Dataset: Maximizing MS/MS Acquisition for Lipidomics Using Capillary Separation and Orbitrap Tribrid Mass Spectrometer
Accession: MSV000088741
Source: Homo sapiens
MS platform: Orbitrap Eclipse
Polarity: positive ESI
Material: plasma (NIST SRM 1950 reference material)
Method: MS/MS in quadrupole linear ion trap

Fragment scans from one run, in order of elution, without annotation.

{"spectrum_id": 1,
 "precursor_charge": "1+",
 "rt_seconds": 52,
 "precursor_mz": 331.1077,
 "Mz": [56.929, 72.949, 81.017, 85.037, 90.994, 98.963, 101.108, 107.989, 146.953, 149.001, 153.046, 160.926, 174.866, 177.077, 187.117, 203.123, 214.862, 224.117, 228.746, 229.090, 238.094, 241.125, 242.013, 269.091, 270.947, 273.329, 285.062, 313.103],
 "int": [2, 4, 5, 3, 9, 100, 5, 23, 3, 2, 3, 2, 5, 4, 2, 3, 5, 3, 3, 29, 3, 3, 3, 2, 14, 2, 3, 7]}

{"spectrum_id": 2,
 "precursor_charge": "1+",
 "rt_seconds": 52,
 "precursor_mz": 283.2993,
 "Mz": [56.958, 59.947, 86.112, 88.095, 89.078, 97.132, 142.069, 143.117, 178.087, 211.903, 266.915],
 "int": [2, 1, 2, 50, 24, 1, 100, 95, 1, 2, 1]}

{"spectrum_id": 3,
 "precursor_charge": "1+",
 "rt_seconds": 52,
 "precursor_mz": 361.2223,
 "Mz": [70.970, 81.030, 91.084, 97.028, 98.956, 99.981, 101.081, 109.085, 111.072, 129.150, 134.915, 141.886, 151.142, 162.886, 185.110, 187.034, 192.928, 205.847, 207.261, 252.886, 257.049, 304.124, 325.377, 327.036, 331.202, 332.859, 343.249, 343.990],
 "int": [25, 48, 43, 24, 37, 48, 56, 20, 33, 100, 21, 53, 26, 32, 73, 24, 25, 25, 20, 43, 28, 24, 22, 42, 24, 38, 79, 29]}

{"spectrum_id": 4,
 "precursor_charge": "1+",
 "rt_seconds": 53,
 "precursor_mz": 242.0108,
 "Mz": [54.903, 56.944, 69.093, 70.883, 85.034, 85.981, 88.036, 95.126, 96.947, 99.137, 109.137, 114.111, 126.034, 126.939, 129.965, 137.087, 140.985, 143.011, 157.985, 160.034, 163.983, 176.005, 198.068, 199.983, 214.169, 216.004, 224.143, 233.835],
 "int": [7, 24, 16, 14, 10, 100, 18, 17, 8, 9, 9, 12, 73, 11, 10, 8, 9, 8, 87, 36, 8, 44, 29, 12, 15, 66, 23, 10]}

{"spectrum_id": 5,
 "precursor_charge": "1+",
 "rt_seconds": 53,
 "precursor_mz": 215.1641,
 "Mz": [45.075, 54.936, 56.941, 67.000, 68.972, 70.973, 72.958, 74.018, 80.981, 82.996, 91.038, 99.029, 99.985, 117.155, 121.027, 123.101, 125.042, 127.111, 128.141, 151.062, 155.064, 158.971, 168.077, 172.980, 180.121, 187.092, 197.116, 197.957],
 "int": [7, 35, 25, 9, 21, 15, 15, 10, 18, 11, 7, 20, 100, 8, 95, 13, 11, 12, 61, 6, 10, 19, 7, 8, 19, 8, 13, 8]}

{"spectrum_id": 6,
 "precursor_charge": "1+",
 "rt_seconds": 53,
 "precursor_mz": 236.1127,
 "Mz": [54.958, 57.023, 58.979, 68.988, 80.985, 94.973, 99.047, 105.141, 109.044, 111.135, 119.104, 121.092, 123.036, 134.933, 137.122, 140.902, 149.070, 159.049, 160.949, 163.114, 173.114, 177.100, 179.071, 181.082, 191.201, 201.133, 219.257, 220.003],
 "int": [31, 61, 100, 35, 29, 41, 22, 26, 30, 35, 27, 37, 43, 31, 43, 29, 31, 46, 28, 24, 20, 46, 69, 21, 54, 25, 36, 69]}

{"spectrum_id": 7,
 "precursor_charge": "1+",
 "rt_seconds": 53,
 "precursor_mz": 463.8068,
 "Mz": [72.981, 74.976, 91.106, 114.055, 148.986, 167.012, 169.036, 223.024, 284.876, 327.786, 341.179, 341.970, 343.040, 344.859, 359.085, 360.068, 360.880, 361.313, 378.880, 380.298, 407.679, 408.137, 425.671, 429.091, 431.018, 431.432, 447.037, 447.433],
 "int": [33, 13, 28, 13, 24, 24, 16, 17, 9, 11, 14, 16, 53, 10, 29, 41, 100, 90, 11, 13, 40, 12, 25, 21, 94, 16, 21, 11]}

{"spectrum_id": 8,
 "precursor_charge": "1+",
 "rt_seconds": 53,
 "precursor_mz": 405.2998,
 "Mz": [57.012, 71.032, 85.032, 99.008, 148.933, 150.098, 167.001, 221.152, 222.891, 224.776, 225.900, 226.234, 226.978, 227.937, 228.915, 240.000, 241.072, 242.140, 268.911, 277.320, 285.008, 296.143, 296.967, 298.004, 302.145, 315.158, 345.233, 372.136],
 "int": [75, 55, 47, 40, 93, 37, 24, 37, 38, 27, 65, 43, 100, 49, 33, 81, 52, 31, 23, 22, 29, 35, 32, 73, 22, 33, 45, 24]}

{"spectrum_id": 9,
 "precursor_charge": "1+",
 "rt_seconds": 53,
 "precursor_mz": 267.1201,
 "Mz": [56.917, 69.075, 70.963, 80.969, 83.052, 85.004, 99.035, 105.055, 108.953, 121.075, 122.879, 125.062, 133.130, 137.115, 149.053, 154.940, 158.877, 165.116, 169.181, 175.132, 191.105, 193.042, 203.223, 207.190, 213.229, 231.048, 243.908, 249.061],
 "int": [100, 35, 41, 44, 27, 40, 81, 29, 72, 25, 27, 35, 50, 29, 38, 20, 30, 21, 26, 21, 20, 21, 23, 37, 26, 55, 31, 58]}

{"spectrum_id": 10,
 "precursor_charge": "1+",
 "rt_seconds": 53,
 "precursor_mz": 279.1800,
 "Mz": [55.006, 64.965, 68.972, 70.998, 72.992, 80.996, 83.088, 87.077, 91.014, 95.105, 109.099, 117.156, 119.055, 133.062, 137.179, 149.058, 149.910, 151.023, 161.079, 165.092, 169.175, 193.177, 211.212, 214.118, 245.090, 263.187, 264.970, 266.973],
 "int": [12, 11, 18, 32, 55, 28, 22, 13, 63, 20, 18, 10, 13, 13, 31, 21, 36, 43, 11, 36, 13, 14, 11, 12, 16, 23, 87, 100]}

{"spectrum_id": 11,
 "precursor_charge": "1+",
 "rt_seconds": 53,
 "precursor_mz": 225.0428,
 "Mz": [42.902, 54.933, 56.977, 67.024, 69.033, 70.993, 72.982, 81.060, 83.079, 85.026, 90.937, 95.016, 107.044, 108.139, 109.019, 111.094, 120.078, 121.097, 123.033, 125.116, 145.010, 149.132, 152.951, 163.101, 167.096, 209.050],
 "int": [1, 100, 4, 1, 3, 1, 23, 2, 53, 2, 2, 3, 3, 2, 2, 1, 1, 5, 3, 1, 1, 2, 2, 1, 1, 8]}

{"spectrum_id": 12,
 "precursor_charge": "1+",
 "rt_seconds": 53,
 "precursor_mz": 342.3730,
 "Mz": [56.954, 71.060, 73.005, 81.108, 82.025, 83.052, 83.925, 84.960, 91.117, 96.872, 98.982, 100.878, 109.137, 111.051, 123.136, 135.177, 146.021, 180.022, 198.187, 211.165, 284.212, 286.921, 288.791, 307.013, 313.296, 324.143, 325.822, 326.221],
 "int": [100, 26, 35, 18, 9, 20, 15, 27, 25, 8, 60, 8, 16, 12, 14, 8, 10, 9, 10, 10, 9, 8, 9, 18, 14, 8, 15, 15]}

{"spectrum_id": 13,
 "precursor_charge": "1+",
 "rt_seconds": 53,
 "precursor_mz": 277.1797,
 "Mz": [44.945, 57.033, 58.947, 60.059, 70.999, 81.003, 82.093, 96.989, 142.141, 156.963, 157.955, 159.064, 161.818, 164.016, 170.978, 184.158, 187.075, 194.133, 195.133, 204.159, 205.934, 215.157, 218.049, 219.089, 222.093, 236.000, 247.951, 260.086],
 "int": [4, 15, 6, 100, 12, 5, 4, 7, 4, 5, 9, 5, 9, 7, 8, 5, 5, 4, 6, 5, 5, 7, 4, 9, 4, 31, 5, 9]}

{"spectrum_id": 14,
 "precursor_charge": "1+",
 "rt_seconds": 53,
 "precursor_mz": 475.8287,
 "Mz": [73.026, 90.966, 149.058, 167.058, 209.089, 221.084, 222.949, 225.013, 227.019, 228.922, 237.967, 239.067, 241.289, 280.823, 281.160, 283.009, 285.103, 295.053, 297.113, 299.013, 313.135, 355.032, 369.084, 386.957, 390.884, 441.101, 458.030, 475.824],
 "int": [12, 11, 50, 36, 2, 61, 3, 72, 9, 2, 3, 100, 2, 12, 6, 2, 7, 64, 2, 75, 14, 11, 80, 3, 2, 3, 2, 4]}

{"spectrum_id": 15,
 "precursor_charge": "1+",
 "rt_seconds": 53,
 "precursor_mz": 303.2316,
 "Mz": [56.982, 81.091, 85.066, 92.862, 95.132, 98.969, 100.010, 107.087, 107.895, 109.112, 121.065, 135.078, 136.991, 147.045, 159.018, 159.858, 163.079, 184.962, 187.149, 196.970, 201.078, 212.896, 214.140, 227.186, 229.168, 257.259, 284.938, 303.229],
 "int": [28, 30, 23, 19, 23, 91, 88, 37, 18, 20, 18, 54, 20, 18, 21, 19, 18, 32, 29, 19, 39, 21, 23, 18, 34, 27, 26, 100]}

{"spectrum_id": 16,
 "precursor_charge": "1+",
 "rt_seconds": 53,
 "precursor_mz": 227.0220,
 "Mz": [55.031, 56.990, 67.026, 69.080, 71.010, 73.001, 81.047, 83.025, 85.107, 88.090, 93.007, 95.080, 97.086, 100.002, 101.040, 104.923, 106.923, 108.001, 109.097, 111.103, 114.043, 115.056, 123.052, 141.025, 141.949, 150.965, 154.971, 159.061],
 "int": [16, 4, 3, 24, 4, 4, 3, 8, 2, 12, 3, 8, 4, 100, 3, 3, 2, 34, 6, 3, 11, 14, 3, 3, 2, 9, 4, 3]}

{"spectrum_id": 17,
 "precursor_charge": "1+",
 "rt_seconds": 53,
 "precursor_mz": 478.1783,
 "Mz": [73.004, 91.120, 149.039, 150.998, 167.029, 169.046, 221.155, 222.043, 223.079, 224.931, 225.933, 226.886, 227.244, 239.041, 240.058, 241.099, 283.004, 295.099, 296.048, 297.073, 299.059, 299.997, 301.049, 315.070, 354.965, 357.161, 370.099, 371.135],
 "int": [15, 13, 47, 18, 35, 16, 46, 16, 42, 61, 19, 28, 23, 52, 33, 61, 22, 29, 19, 69, 44, 29, 73, 14, 12, 22, 12, 100]}

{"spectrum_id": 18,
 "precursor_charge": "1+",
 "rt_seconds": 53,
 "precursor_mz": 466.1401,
 "Mz": [120.116, 178.891, 223.006, 292.738, 297.941, 301.800, 311.058, 325.391, 343.031, 343.918, 353.690, 360.879, 361.975, 363.044, 376.265, 380.894, 386.241, 393.046, 396.465, 401.161, 407.925, 409.363, 409.862, 430.723, 432.932, 433.326, 448.230, 449.240],
 "int": [14, 22, 11, 14, 12, 11, 14, 23, 19, 12, 12, 43, 24, 100, 10, 11, 14, 61, 18, 14, 14, 14, 14, 14, 30, 24, 11, 22]}

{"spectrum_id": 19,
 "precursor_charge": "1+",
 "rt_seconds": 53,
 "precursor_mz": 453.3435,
 "Mz": [83.059, 100.086, 133.124, 142.966, 147.019, 177.016, 202.075, 209.241, 210.107, 232.933, 307.020, 309.355, 322.966, 332.690, 336.165, 337.186, 339.176, 348.703, 365.286, 366.318, 368.933, 389.738, 396.796, 409.146, 417.095, 435.120, 435.442, 436.265],
 "int": [35, 35, 34, 39, 44, 38, 58, 100, 98, 38, 77, 39, 34, 38, 32, 37, 34, 30, 48, 31, 51, 79, 30, 33, 44, 33, 76, 83]}

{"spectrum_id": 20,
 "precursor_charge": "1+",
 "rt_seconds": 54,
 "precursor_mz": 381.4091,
 "Mz": [57.002, 59.056, 66.996, 68.966, 83.119, 85.089, 89.088, 99.046, 109.088, 130.028, 133.008, 143.166, 145.180, 146.852, 149.147, 167.100, 178.940, 238.859, 246.274, 251.074, 252.870, 279.006, 293.195, 297.097, 308.984, 320.929, 321.353, 346.007],
 "int": [98, 38, 47, 55, 86, 66, 35, 54, 100, 34, 34, 48, 34, 36, 84, 53, 66, 31, 43, 43, 67, 66, 70, 45, 42, 46, 36, 41]}

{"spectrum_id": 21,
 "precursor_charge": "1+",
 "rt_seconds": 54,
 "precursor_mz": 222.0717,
 "Mz": [57.006, 57.919, 59.017, 70.942, 72.933, 73.977, 74.920, 83.946, 85.967, 88.045, 91.037, 92.050, 92.941, 95.041, 96.071, 100.103, 100.972, 105.070, 106.141, 138.143, 140.131, 142.841, 162.113, 168.927, 176.149, 194.153, 204.036, 207.922],
 "int": [3, 2, 3, 3, 51, 25, 4, 3, 2, 3, 100, 60, 4, 8, 7, 3, 2, 3, 2, 4, 2, 4, 7, 2, 2, 3, 63, 2]}

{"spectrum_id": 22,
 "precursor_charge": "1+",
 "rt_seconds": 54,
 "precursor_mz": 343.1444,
 "Mz": [56.979, 69.065, 70.996, 72.984, 74.007, 80.996, 83.107, 90.985, 93.084, 95.007, 99.054, 100.098, 101.048, 105.078, 115.101, 122.996, 124.993, 132.849, 163.041, 201.166, 202.000, 215.095, 219.984, 266.983, 273.198, 301.097, 324.959, 327.017],
 "int": [19, 21, 9, 49, 11, 6, 12, 83, 23, 11, 13, 7, 20, 51, 9, 16, 11, 6, 100, 7, 33, 7, 74, 6, 8, 8, 9, 28]}

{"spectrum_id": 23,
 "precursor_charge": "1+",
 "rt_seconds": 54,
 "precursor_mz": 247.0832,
 "Mz": [54.967, 57.013, 59.042, 80.991, 83.069, 95.112, 100.139, 105.009, 109.036, 113.013, 118.931, 120.938, 123.141, 133.136, 135.166, 145.043, 149.043, 158.861, 162.942, 172.997, 177.013, 187.138, 191.172, 201.103, 205.170, 224.049, 228.868, 229.245],
 "int": [19, 28, 18, 23, 11, 28, 24, 13, 29, 12, 14, 15, 22, 17, 22, 14, 13, 16, 12, 21, 21, 29, 14, 13, 11, 100, 19, 37]}

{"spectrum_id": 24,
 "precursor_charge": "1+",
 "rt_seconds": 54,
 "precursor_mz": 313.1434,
 "Mz": [54.949, 56.937, 69.004, 71.066, 80.989, 82.043, 91.113, 92.004, 93.092, 95.072, 97.044, 100.001, 101.045, 105.048, 111.148, 121.162, 132.932, 139.014, 148.960, 149.966, 150.950, 185.134, 203.053, 225.066, 226.053, 227.179, 269.134, 297.190],
 "int": [79, 39, 16, 41, 62, 17, 91, 54, 25, 9, 23, 10, 11, 14, 13, 53, 12, 100, 79, 23, 29, 33, 86, 34, 100, 9, 12, 26]}

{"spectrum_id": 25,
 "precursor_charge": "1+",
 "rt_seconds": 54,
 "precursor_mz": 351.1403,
 "Mz": [57.036, 59.010, 64.983, 91.111, 99.062, 101.061, 109.025, 120.985, 123.069, 129.017, 133.068, 147.876, 164.049, 169.101, 172.074, 174.843, 187.835, 197.098, 210.033, 210.967, 211.768, 228.132, 239.191, 286.971, 293.060, 308.877, 323.062, 333.032],
 "int": [19, 25, 6, 7, 9, 100, 7, 10, 5, 5, 7, 6, 6, 7, 7, 7, 5, 5, 7, 7, 6, 77, 5, 15, 24, 7, 14, 22]}

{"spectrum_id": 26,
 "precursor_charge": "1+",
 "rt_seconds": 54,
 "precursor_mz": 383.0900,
 "Mz": [64.944, 90.913, 97.079, 126.164, 133.171, 149.093, 160.929, 171.174, 180.922, 197.023, 213.051, 213.847, 236.999, 242.046, 245.156, 246.850, 264.839, 267.857, 269.181, 279.082, 309.119, 314.741, 319.264, 326.873, 327.234, 332.145, 341.182, 365.024],
 "int": [27, 21, 19, 23, 17, 25, 23, 18, 19, 25, 26, 28, 19, 100, 24, 30, 21, 20, 24, 23, 23, 21, 22, 46, 54, 31, 19, 30]}

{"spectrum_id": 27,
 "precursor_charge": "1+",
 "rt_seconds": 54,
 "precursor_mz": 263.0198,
 "Mz": [57.001, 70.932, 81.097, 83.091, 95.054, 97.094, 104.928, 107.015, 111.069, 112.939, 119.035, 123.088, 133.105, 135.056, 137.067, 146.855, 149.186, 157.038, 161.087, 162.027, 162.894, 165.087, 172.996, 188.976, 193.069, 203.019, 217.271, 245.214],
 "int": [61, 71, 43, 34, 88, 38, 34, 34, 37, 100, 42, 59, 34, 55, 53, 43, 35, 36, 68, 67, 41, 42, 32, 35, 52, 77, 49, 92]}

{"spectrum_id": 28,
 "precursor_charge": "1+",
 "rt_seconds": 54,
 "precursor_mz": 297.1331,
 "Mz": [54.920, 59.046, 69.976, 71.057, 72.078, 73.999, 81.072, 88.102, 90.991, 92.037, 95.984, 98.915, 100.088, 109.081, 118.947, 121.044, 137.149, 146.867, 168.072, 181.973, 197.971, 226.127, 226.987, 228.042, 230.094, 235.086, 282.200, 284.269],
 "int": [21, 10, 12, 14, 11, 22, 16, 21, 24, 15, 10, 29, 12, 18, 11, 12, 10, 14, 11, 11, 10, 55, 73, 100, 21, 13, 25, 14]}

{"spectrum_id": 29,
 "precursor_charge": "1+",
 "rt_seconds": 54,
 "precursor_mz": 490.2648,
 "Mz": [87.072, 98.995, 100.133, 133.059, 149.019, 177.006, 183.941, 196.126, 201.060, 202.817, 205.024, 225.045, 226.141, 281.919, 314.165, 366.882, 378.194, 380.380, 400.982, 401.686, 403.110, 417.865, 419.145, 420.003, 433.925, 444.160, 472.184, 472.705],
 "int": [19, 100, 11, 25, 15, 11, 15, 13, 13, 10, 12, 15, 17, 11, 10, 11, 11, 16, 21, 19, 18, 16, 27, 16, 10, 11, 11, 15]}

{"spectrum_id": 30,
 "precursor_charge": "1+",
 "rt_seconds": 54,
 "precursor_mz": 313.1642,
 "Mz": [54.900, 56.938, 57.999, 69.005, 70.985, 73.070, 73.984, 79.083, 81.050, 85.065, 91.997, 95.092, 97.120, 99.046, 100.044, 107.054, 111.114, 123.161, 148.984, 149.986, 153.038, 225.038, 225.887, 226.898, 239.885, 241.054, 241.965, 296.110],
 "int": [71, 7, 2, 2, 2, 2, 2, 6, 40, 2, 100, 1, 2, 11, 3, 2, 3, 2, 65, 53, 7, 88, 6, 2, 2, 1, 3, 2]}

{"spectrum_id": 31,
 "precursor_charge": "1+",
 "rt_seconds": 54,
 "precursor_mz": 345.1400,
 "Mz": [71.999, 86.967, 99.079, 102.009, 108.053, 111.147, 121.015, 122.942, 132.925, 163.146, 175.033, 185.239, 188.848, 199.091, 210.246, 214.941, 223.161, 234.203, 248.005, 252.030, 257.044, 277.922, 293.217, 300.032, 305.871, 318.218, 328.170, 329.306],
 "int": [16, 38, 61, 17, 100, 15, 17, 17, 13, 15, 30, 13, 15, 36, 18, 22, 14, 13, 16, 20, 16, 13, 17, 18, 15, 12, 15, 34]}

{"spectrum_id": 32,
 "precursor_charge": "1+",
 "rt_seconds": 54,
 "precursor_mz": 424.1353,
 "Mz": [59.044, 70.916, 97.067, 99.002, 100.012, 123.073, 165.070, 204.919, 208.912, 220.265, 220.914, 271.043, 276.833, 277.798, 278.873, 284.700, 292.990, 293.844, 312.969, 313.896, 320.689, 329.046, 345.354, 356.955, 365.128, 386.466, 401.902, 407.249],
 "int": [25, 38, 32, 100, 47, 19, 21, 47, 19, 23, 48, 22, 27, 21, 26, 28, 24, 26, 21, 20, 24, 19, 26, 52, 50, 27, 19, 34]}

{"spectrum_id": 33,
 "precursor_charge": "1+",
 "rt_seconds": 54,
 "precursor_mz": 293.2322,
 "Mz": [54.901, 56.988, 58.899, 66.967, 85.071, 95.102, 97.058, 101.027, 107.074, 108.993, 121.106, 122.992, 137.169, 141.096, 145.085, 148.981, 150.994, 153.009, 163.134, 179.159, 187.076, 195.039, 201.045, 202.122, 209.162, 236.967, 251.111, 275.096],
 "int": [4, 14, 10, 3, 5, 4, 3, 100, 5, 7, 3, 9, 6, 3, 4, 17, 4, 3, 5, 3, 5, 4, 4, 3, 5, 8, 5, 12]}

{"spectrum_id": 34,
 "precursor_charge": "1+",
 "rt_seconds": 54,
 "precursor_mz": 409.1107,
 "Mz": [87.032, 88.892, 90.985, 96.938, 100.985, 146.899, 164.893, 167.909, 171.132, 204.965, 220.974, 225.037, 226.929, 229.005, 230.737, 240.913, 245.257, 270.964, 285.139, 289.212, 333.017, 340.910, 349.117, 363.039, 365.056, 367.180, 381.134, 391.188],
 "int": [2, 2, 6, 3, 3, 2, 2, 2, 2, 2, 3, 2, 3, 100, 4, 3, 2, 71, 3, 2, 2, 2, 8, 2, 3, 2, 3, 5]}

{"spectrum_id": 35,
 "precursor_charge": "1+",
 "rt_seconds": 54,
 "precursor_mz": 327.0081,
 "Mz": [56.930, 68.959, 70.973, 73.049, 81.017, 88.932, 91.003, 95.088, 98.942, 145.056, 154.115, 164.102, 171.068, 190.062, 216.085, 221.076, 225.100, 229.151, 232.179, 232.941, 234.030, 236.941, 239.041, 240.011, 242.278, 254.792, 309.970, 310.982],
 "int": [5, 4, 3, 6, 5, 5, 8, 5, 39, 5, 6, 4, 7, 5, 9, 73, 27, 6, 5, 5, 8, 3, 100, 4, 4, 4, 5, 4]}

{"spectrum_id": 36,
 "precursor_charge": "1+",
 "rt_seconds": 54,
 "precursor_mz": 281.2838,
 "Mz": [54.995, 57.001, 58.991, 66.956, 69.038, 71.020, 72.934, 80.965, 83.046, 84.898, 91.104, 95.089, 123.087, 135.056, 137.123, 148.987, 149.984, 150.983, 163.066, 171.057, 185.159, 225.181, 228.900, 245.193, 263.239, 264.898, 265.256, 266.963],
 "int": [9, 57, 14, 8, 19, 19, 49, 12, 10, 10, 24, 58, 24, 10, 13, 18, 38, 42, 10, 10, 9, 14, 11, 10, 13, 32, 26, 100]}

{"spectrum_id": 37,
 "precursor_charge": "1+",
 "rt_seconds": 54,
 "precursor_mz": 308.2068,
 "Mz": [56.993, 58.901, 71.075, 73.036, 83.079, 85.963, 90.895, 95.122, 100.941, 110.079, 111.850, 113.155, 115.151, 121.015, 122.119, 128.977, 136.002, 149.033, 149.865, 151.121, 156.991, 170.993, 186.223, 212.874, 243.997, 248.851, 273.147, 305.817],
 "int": [64, 50, 16, 27, 17, 8, 16, 7, 100, 13, 9, 12, 38, 34, 31, 14, 14, 8, 7, 20, 19, 7, 7, 20, 10, 16, 7, 8]}

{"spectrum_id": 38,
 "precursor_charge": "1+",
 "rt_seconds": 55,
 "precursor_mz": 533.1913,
 "Mz": [72.939, 90.960, 148.977, 167.035, 177.071, 184.961, 221.097, 222.047, 225.050, 225.819, 226.258, 239.041, 239.969, 285.191, 295.988, 299.025, 299.965, 300.283, 313.878, 352.072, 359.795, 369.886, 370.200, 407.420, 410.060, 413.211, 449.467, 516.096],
 "int": [29, 35, 32, 33, 15, 9, 100, 71, 65, 19, 37, 75, 77, 12, 24, 27, 13, 28, 12, 15, 11, 15, 13, 10, 13, 18, 11, 9]}

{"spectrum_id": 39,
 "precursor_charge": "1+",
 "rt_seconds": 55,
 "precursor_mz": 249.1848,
 "Mz": [42.969, 56.955, 57.899, 59.009, 59.947, 81.115, 82.888, 83.979, 86.939, 90.993, 95.092, 100.938, 105.050, 113.028, 117.982, 119.127, 122.968, 135.951, 138.122, 162.117, 177.072, 190.068, 194.013, 204.098, 206.136, 222.074, 227.174, 232.111],
 "int": [19, 41, 20, 50, 20, 88, 17, 17, 38, 64, 14, 53, 15, 15, 32, 20, 24, 15, 17, 39, 36, 19, 33, 55, 33, 100, 30, 63]}

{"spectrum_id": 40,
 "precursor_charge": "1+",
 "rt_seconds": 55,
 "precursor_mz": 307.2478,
 "Mz": [54.941, 56.911, 58.952, 69.034, 81.025, 82.995, 95.111, 99.104, 99.995, 106.996, 109.040, 121.019, 123.018, 131.002, 137.043, 149.082, 159.096, 163.020, 165.044, 179.207, 213.034, 228.941, 231.192, 247.075, 261.222, 270.953, 278.906, 289.044],
 "int": [5, 9, 9, 5, 6, 4, 8, 17, 9, 4, 8, 100, 5, 11, 4, 24, 4, 8, 4, 4, 43, 4, 4, 5, 8, 7, 5, 12]}

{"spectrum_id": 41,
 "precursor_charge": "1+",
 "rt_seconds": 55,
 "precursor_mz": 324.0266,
 "Mz": [57.010, 58.939, 86.986, 97.038, 99.002, 100.909, 113.080, 115.057, 123.164, 143.074, 152.106, 164.094, 164.896, 173.887, 187.966, 200.082, 214.020, 219.124, 225.932, 228.154, 255.175, 279.337, 282.081, 283.078, 294.166, 295.844, 306.145, 307.172],
 "int": [75, 100, 31, 34, 30, 44, 30, 68, 40, 34, 20, 54, 48, 22, 24, 26, 33, 41, 22, 19, 27, 22, 26, 37, 20, 41, 60, 29]}

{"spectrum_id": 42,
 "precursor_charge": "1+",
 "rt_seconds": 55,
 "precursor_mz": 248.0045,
 "Mz": [54.922, 56.988, 59.040, 69.100, 71.102, 85.068, 91.013, 92.971, 99.138, 101.101, 114.054, 115.072, 115.977, 136.167, 138.104, 144.879, 148.884, 161.875, 163.937, 167.112, 173.947, 185.183, 186.232, 192.221, 202.124, 204.145, 224.965, 230.089],
 "int": [28, 41, 26, 46, 32, 22, 24, 25, 31, 19, 50, 36, 19, 25, 24, 22, 25, 23, 32, 23, 29, 20, 20, 23, 20, 59, 100, 72]}

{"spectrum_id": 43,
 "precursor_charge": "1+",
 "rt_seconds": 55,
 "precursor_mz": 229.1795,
 "Mz": [54.907, 56.961, 66.919, 69.013, 70.075, 73.090, 83.064, 88.027, 89.094, 95.005, 97.018, 100.039, 101.038, 108.024, 110.981, 114.079, 115.079, 123.098, 129.048, 140.936, 141.992, 150.979, 159.042, 169.075, 173.155, 183.143, 200.971, 211.009],
 "int": [12, 4, 2, 19, 2, 2, 6, 7, 3, 4, 5, 100, 2, 24, 3, 11, 7, 2, 2, 2, 3, 4, 4, 3, 3, 3, 2, 2]}

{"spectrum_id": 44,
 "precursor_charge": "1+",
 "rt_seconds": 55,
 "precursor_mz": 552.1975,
 "Mz": [73.002, 148.931, 150.925, 166.981, 221.074, 221.999, 223.037, 225.030, 226.038, 227.014, 228.980, 239.040, 240.012, 241.084, 295.129, 296.111, 297.062, 298.952, 300.060, 301.014, 315.048, 355.130, 356.978, 368.976, 369.283, 369.897, 371.066, 371.414],
 "int": [6, 30, 7, 25, 57, 24, 52, 28, 17, 27, 9, 100, 35, 51, 22, 9, 38, 24, 16, 36, 8, 12, 10, 10, 6, 7, 35, 14]}

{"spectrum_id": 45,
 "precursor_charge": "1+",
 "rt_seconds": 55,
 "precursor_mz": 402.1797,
 "Mz": [55.010, 72.960, 90.983, 99.068, 100.037, 129.022, 149.030, 149.896, 167.052, 167.994, 171.052, 185.117, 221.108, 222.100, 225.044, 226.034, 227.115, 227.924, 239.074, 239.997, 282.061, 289.019, 295.107, 296.012, 298.937, 300.064, 314.122, 385.101],
 "int": [5, 11, 13, 100, 30, 9, 19, 15, 12, 20, 27, 8, 37, 43, 68, 87, 7, 10, 34, 49, 6, 5, 27, 79, 12, 34, 30, 4]}

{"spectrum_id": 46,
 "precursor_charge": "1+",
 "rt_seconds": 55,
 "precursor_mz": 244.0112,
 "Mz": [54.922, 56.920, 57.889, 68.962, 73.013, 83.082, 84.938, 101.992, 102.984, 107.095, 109.023, 111.896, 129.955, 131.998, 159.896, 161.827, 163.158, 168.998, 180.147, 181.066, 188.048, 197.966, 209.140, 213.960, 216.117, 225.926, 226.285, 233.899],
 "int": [80, 3, 3, 3, 29, 100, 8, 3, 3, 3, 3, 8, 4, 6, 30, 5, 3, 3, 5, 3, 10, 4, 3, 3, 7, 3, 5, 3]}

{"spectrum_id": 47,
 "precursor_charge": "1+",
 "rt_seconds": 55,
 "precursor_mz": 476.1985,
 "Mz": [148.993, 149.885, 151.003, 166.926, 168.007, 169.069, 221.854, 222.190, 223.057, 224.044, 225.106, 226.130, 227.060, 227.929, 239.160, 239.786, 240.109, 241.193, 242.043, 295.932, 297.061, 298.065, 299.943, 300.998, 302.011, 358.010, 371.323, 372.252],
 "int": [33, 21, 17, 23, 18, 23, 18, 15, 46, 39, 44, 22, 42, 36, 24, 20, 67, 56, 41, 34, 37, 46, 49, 46, 56, 25, 27, 100]}

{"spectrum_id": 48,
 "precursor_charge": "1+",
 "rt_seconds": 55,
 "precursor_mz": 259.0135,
 "Mz": [54.959, 57.011, 71.011, 82.977, 86.086, 99.077, 101.023, 109.054, 111.061, 121.135, 123.081, 129.001, 129.890, 141.989, 147.132, 149.180, 156.992, 159.030, 166.946, 174.907, 199.109, 202.924, 212.809, 213.116, 214.953, 217.106, 241.219, 259.010],
 "int": [45, 43, 23, 31, 27, 42, 36, 20, 47, 20, 28, 62, 21, 32, 19, 19, 21, 86, 33, 19, 18, 18, 21, 28, 91, 26, 38, 100]}

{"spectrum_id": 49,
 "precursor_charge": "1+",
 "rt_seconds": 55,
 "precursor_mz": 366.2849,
 "Mz": [56.896, 58.925, 91.024, 94.997, 101.037, 114.974, 117.037, 139.167, 141.126, 150.995, 157.049, 162.008, 166.893, 177.054, 206.879, 207.931, 208.886, 218.007, 220.148, 225.238, 239.204, 261.288, 287.929, 294.790, 304.070, 324.005, 333.364, 349.167],
 "int": [100, 46, 17, 7, 48, 11, 7, 7, 7, 9, 29, 10, 8, 8, 6, 9, 7, 6, 13, 7, 9, 6, 6, 7, 6, 8, 6, 15]}

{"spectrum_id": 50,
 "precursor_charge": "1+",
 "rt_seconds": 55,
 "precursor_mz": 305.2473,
 "Mz": [54.959, 69.024, 70.977, 72.970, 80.993, 85.083, 88.051, 99.002, 101.110, 109.057, 111.140, 113.100, 125.117, 143.082, 152.859, 163.094, 197.126, 214.879, 217.194, 217.880, 225.128, 227.049, 230.033, 240.977, 241.977, 257.833, 258.177, 259.815],
 "int": [10, 39, 3, 5, 4, 4, 4, 12, 2, 2, 100, 25, 3, 5, 2, 2, 2, 7, 2, 2, 3, 2, 2, 5, 2, 2, 5, 2]}

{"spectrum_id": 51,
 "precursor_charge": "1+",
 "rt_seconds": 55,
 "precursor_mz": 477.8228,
 "Mz": [90.962, 148.897, 170.103, 220.969, 222.043, 223.021, 226.029, 227.118, 240.043, 241.050, 242.094, 297.280, 298.875, 299.997, 301.060, 328.865, 356.018, 358.066, 360.008, 371.965, 372.296, 384.682, 404.957, 411.023, 420.499, 422.867, 433.015, 461.075],
 "int": [80, 74, 36, 62, 46, 38, 39, 52, 100, 82, 61, 42, 53, 64, 43, 43, 45, 61, 35, 72, 68, 35, 45, 95, 39, 41, 86, 81]}
